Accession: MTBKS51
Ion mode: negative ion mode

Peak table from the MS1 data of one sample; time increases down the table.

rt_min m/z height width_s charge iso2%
10.57 774.295 8.1e0 4 - -
10.58 183.024 1.2e1 5 - -
10.58 134.991 1.4e1 6 - -
10.58 154.940 8.1e0 3 - -
10.59 144.925 3.2e1 6 - -
10.59 273.797 7.1e0 6 - -
10.60 206.979 3.2e1 8 - -
10.61 187.852 1.3e1 3 - -
10.61 101.937 1.2e1 4 - -
10.61 262.869 1.2e1 5 - -
10.62 135.904 1.1e1 2 - -
10.62 110.952 6.1e0 5 - -
10.63 103.924 1.6e1 7 - -
10.63 171.941 7.1e0 7 - -
10.64 145.934 2.4e1 10 - -
10.64 272.795 1.2e1 5 - -
10.64 100.937 4.9e1 5 - -
10.64 113.931 7.1e0 4 - -
10.66 134.904 2.0e1 4 - -
10.68 146.946 1.6e1 10 - -
10.68 127.871 6.1e0 6 - -
10.69 187.852 1.5e1 4 - -
10.69 134.995 1.3e1 8 - -
10.69 218.873 1.2e1 5 - -
10.69 125.879 9.2e0 10 - -
10.70 114.938 2.4e1 13 - -
10.70 128.934 7.1e0 7 - -
10.71 187.983 8.1e0 5 - -
10.71 379.776 6.1e0 4 - -
10.74 418.981 2.4e1 4 - -
10.76 117.932 4.2e1 55 - -
10.76 187.858 1.0e1 4 - -
10.76 154.939 7.1e0 3 - -
10.76 209.928 5.1e0 3 - -
10.76 162.984 1.4e1 3 - -
10.77 145.931 2.1e1 10 - -
10.78 751.380 7.1e0 8 - -
10.79 173.876 2.3e1 15 - -
10.79 174.878 1.7e1 7 - -
10.79 183.022 9.1e0 6 - -
10.79 218.880 8.1e0 4 - -
10.81 103.921 1.1e1 3 - -
10.81 206.978 2.7e1 10 - -
10.81 126.935 9.1e0 4 - -
10.82 128.932 7.1e0 3 - -
10.83 217.872 9.9e0 5 - -
10.83 135.907 7.1e0 4 - -
10.83 113.931 6.4e0 6 - -
10.84 200.863 1.7e1 3 - -
10.84 562.317 1.0e1 4 - -
10.85 188.871 6.1e0 5 - -
10.86 178.983 1.4e1 5 - -
10.86 216.862 1.3e1 5 - -
10.86 215.870 5.1e0 3 - -
10.87 134.992 1.2e1 7 - -
10.87 378.797 8.1e0 4 - -
10.88 175.874 7.0e0 4 - -
10.89 418.983 2.6e1 4 - -
10.89 218.989 6.7e0 2 - -
10.89 110.951 6.1e0 7 - -
10.89 485.278 6.1e0 3 - -
10.90 112.989 1.1e1 4 - -
10.91 118.934 1.4e1 9 - -
10.91 136.896 1.2e1 4 - -
10.92 145.934 2.1e1 11 - -
10.92 171.945 7.1e0 4 - -
10.92 287.800 6.2e0 5 - -
10.92 273.802 6.1e0 4 - -
10.93 102.950 2.9e1 4 - -
10.94 562.318 1.0e1 3 - -
10.95 187.858 1.2e1 3 - -
10.95 162.991 1.1e1 5 - -
10.96 183.022 1.6e1 6 - -
10.98 206.977 2.7e1 17 - -
10.99 174.878 1.6e1 6 - -
10.99 176.860 9.4e0 5 - -
11.00 125.932 4.0e1 65 - -
11.00 145.936 1.9e1 7 - -
11.01 173.878 2.4e1 4 - -
11.04 178.984 1.1e1 5 - -
11.05 162.986 2.3e1 5 - -
11.05 705.459 1.0e1 8 - -
11.05 190.924 9.1e0 5 - -
11.05 136.898 8.1e0 5 - -
11.05 171.930 5.5e0 4 - -
11.06 137.014 3.7e1 6 - -
11.06 134.899 2.2e1 8 - -
11.07 200.865 1.8e1 4 - -
11.08 117.932 4.0e1 39 - -
11.08 102.952 3.5e1 44 - -
11.08 174.875 1.9e1 16 - -
11.08 165.909 7.1e0 5 - -
11.09 143.993 6.1e0 5 - -
11.10 162.983 1.7e1 7 - -
11.10 103.924 1.4e1 15 - -
11.10 705.442 9.1e0 6 - -
11.11 114.937 2.2e1 23 - -
11.11 112.985 1.0e1 10 - -
11.11 172.870 8.3e0 3 - -
11.11 127.946 8.1e0 5 - -
11.11 151.926 5.1e0 5 - -
11.12 123.907 7.1e0 4 - -
11.14 103.921 1.5e1 8 - -
11.15 145.933 2.0e1 10 - -
11.15 126.938 6.1e0 4 - -
11.16 200.856 1.5e1 3 - -
11.16 187.978 1.1e1 6 - -
11.17 136.898 9.7e0 4 - -
11.17 272.795 1.5e1 4 - -
11.18 190.930 1.0e1 5 - -
11.18 218.867 7.1e0 7 - -
11.19 199.857 2.1e1 3 - -
11.19 146.941 1.4e1 4 - -
11.20 162.988 1.5e1 6 - -
11.20 183.017 9.3e0 7 - -
11.20 187.984 6.0e0 4 - -
11.21 183.025 1.3e1 4 - -
11.21 171.941 9.1e0 3 - -
11.22 118.932 1.5e1 16 - -
11.22 513.311 1.0e1 5 - -
11.22 595.307 7.1e0 7 - -
11.24 134.897 2.1e1 9 - -
11.26 125.877 1.1e1 4 - -
11.27 189.865 9.1e0 5 - -
11.28 137.012 3.5e1 53 - -
11.28 134.993 1.2e1 4 - -
11.28 265.146 1.0e1 5 - -
11.29 178.985 1.4e1 2 - -
11.29 706.457 6.1e0 4 - -
11.29 143.996 6.1e0 4 - -
11.30 206.977 2.7e1 4 - -
11.30 112.990 1.4e1 3 - -
11.30 504.310 1.0e1 6 - -
11.30 215.868 8.1e0 6 - -
11.32 145.933 2.1e1 13 - -
11.32 485.304 1.5e1 4 - -
11.33 378.792 7.1e0 5 - -
11.34 706.474 7.1e0 3 - -
11.35 144.927 3.9e1 67 - -
11.35 162.992 1.6e1 3 - -
11.35 176.864 8.1e0 7 - -
11.35 122.896 5.7e0 4 - -
11.36 101.935 1.6e1 7 - -
11.36 126.934 7.1e0 3 - -
11.38 125.878 8.1e0 4 - -
11.39 199.859 2.3e1 8 - -
11.39 114.939 2.0e1 9 - -
11.39 173.876 1.7e1 12 - -
11.39 127.937 8.2e0 3 - -
11.40 559.307 1.6e1 2 - -
11.40 123.910 5.1e0 5 - -
11.40 564.344 1.9e1 5 - -
11.40 368.984 7.1e0 5 - -
11.41 297.159 2.6e1 7 - -
11.41 505.255 2.5e1 3 - -
11.41 504.318 1.1e1 4 - -
11.41 147.890 8.1e0 5 - -
11.41 143.989 7.1e0 6 - -
11.42 513.314 1.5e1 4 - -
11.42 217.863 1.2e1 3 - -
11.43 162.982 1.6e1 4 - -
11.43 178.983 1.4e1 6 - -
11.43 265.835 6.1e0 2 - -
11.46 559.319 1.7e1 4 - -
11.46 216.859 1.2e1 5 - -
11.46 187.856 1.0e1 5 - -
11.47 265.156 3.2e1 11 - -
11.47 103.922 1.5e1 8 - -
11.47 112.989 1.3e1 8 - -
11.47 368.988 6.4e0 4 - -
11.48 134.898 2.4e1 21 - -
11.48 218.871 7.0e0 3 - -
11.49 114.935 1.7e1 4 - -
11.50 134.992 1.3e1 8 - -
11.50 218.868 1.0e1 4 - -
11.51 699.319 2.7e1 4 - -
11.51 206.978 2.4e1 8 - -
11.51 183.017 1.3e1 5 - -
11.52 145.927 1.2e1 3 - -
11.52 173.928 7.7e0 10 - -
11.52 188.857 7.1e0 6 - -
11.52 265.153 3.2e1 7 - -
11.52 114.939 2.2e1 4 - -
11.52 705.459 1.4e1 6 - -
11.53 113.931 1.0e1 4 - -
11.53 126.934 6.7e0 5 - -
11.54 127.873 8.1e0 6 - -
11.54 207.839 5.1e0 6 - -
11.55 102.949 3.4e1 4 - -
11.55 514.312 1.1e1 4 - -
11.55 128.932 7.1e0 4 - -
11.55 792.499 7.1e0 4 - -
11.56 272.796 1.9e1 9 - -
11.56 178.985 1.5e1 6 - -
11.57 653.380 1.6e1 3 - -
11.57 199.872 1.2e1 5 - -
11.57 125.877 9.1e0 8 - -
11.58 200.862 1.4e1 7 - -
11.58 103.925 1.2e1 4 - -
11.58 287.795 6.1e0 4 - -
